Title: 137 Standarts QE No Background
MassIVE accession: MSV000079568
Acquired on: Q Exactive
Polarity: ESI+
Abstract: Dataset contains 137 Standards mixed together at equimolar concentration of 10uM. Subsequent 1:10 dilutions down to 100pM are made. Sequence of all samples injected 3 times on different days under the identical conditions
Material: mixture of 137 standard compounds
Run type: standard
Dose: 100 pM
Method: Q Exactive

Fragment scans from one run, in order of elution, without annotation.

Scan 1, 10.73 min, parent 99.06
81.0705 [18]
82.0658 [100]
88.0049 [18]
97.0101 [7]

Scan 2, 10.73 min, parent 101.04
78.9432 [8]
83.0498 [100]
84.0689 [65]
84.0814 [76]
89.0027 [12]
90.0011 [14]

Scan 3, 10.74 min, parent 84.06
83.0611 [1]
84.0451 [96]
84.0564 [100]
84.0644 [55]
84.0814 [16]

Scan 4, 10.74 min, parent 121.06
81.0454 [100]
91.0547 [3]
93.0705 [15]

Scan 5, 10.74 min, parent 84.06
84.0451 [93]
84.0563 [100]
84.0641 [48]
84.0813 [10]

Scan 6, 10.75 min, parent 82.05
81.0454 [32]
82.0487 [58]
82.0533 [100]
82.0658 [72]

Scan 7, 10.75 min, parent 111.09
88.0049 [34]
93.0707 [1]
94.0657 [4]
96.0562 [1]
97.0101 [14]
111.0921 [100]

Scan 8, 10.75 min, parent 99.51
79.0547 [3]
81.0706 [15]
82.0658 [100]
83.0246 [2]
83.0862 [2]
85.0403 [25]
88.0048 [46]
97.0099 [15]

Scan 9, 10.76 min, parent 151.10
82.0656 [2]
83.0610 [5]
84.0562 [6]
93.0452 [2]
93.0706 [2]
105.0703 [2]
107.0860 [14]
109.0649 [2]
109.0766 [8]
109.1016 [3]
110.0717 [43]
111.0795 [70]
123.0797 [2]
124.0873 [14]
133.1012 [2]
134.0712 [8]
151.0979 [100]

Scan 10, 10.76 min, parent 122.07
81.0454 [27]
82.0532 [25]
95.0610 [18]
105.0454 [4]
107.0483 [1]
122.0717 [100]

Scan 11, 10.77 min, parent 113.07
79.0547 [2]
82.0656 [2]
83.0611 [100]
84.0815 [2]
85.0656 [3]
85.0767 [3]
86.0607 [2]
90.0014 [12]
95.0498 [14]
95.0609 [8]
95.0861 [16]
96.0814 [66]
99.0067 [6]
113.0716 [27]

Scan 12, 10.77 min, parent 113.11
79.0549 [4]
81.0579 [2]
82.0659 [5]
83.0611 [100]
84.0815 [2]
85.0654 [2]
85.0768 [4]
86.0609 [2]
90.0014 [11]
95.0497 [12]
95.0608 [11]
95.0861 [16]
96.0814 [78]
99.0066 [4]
113.1077 [45]
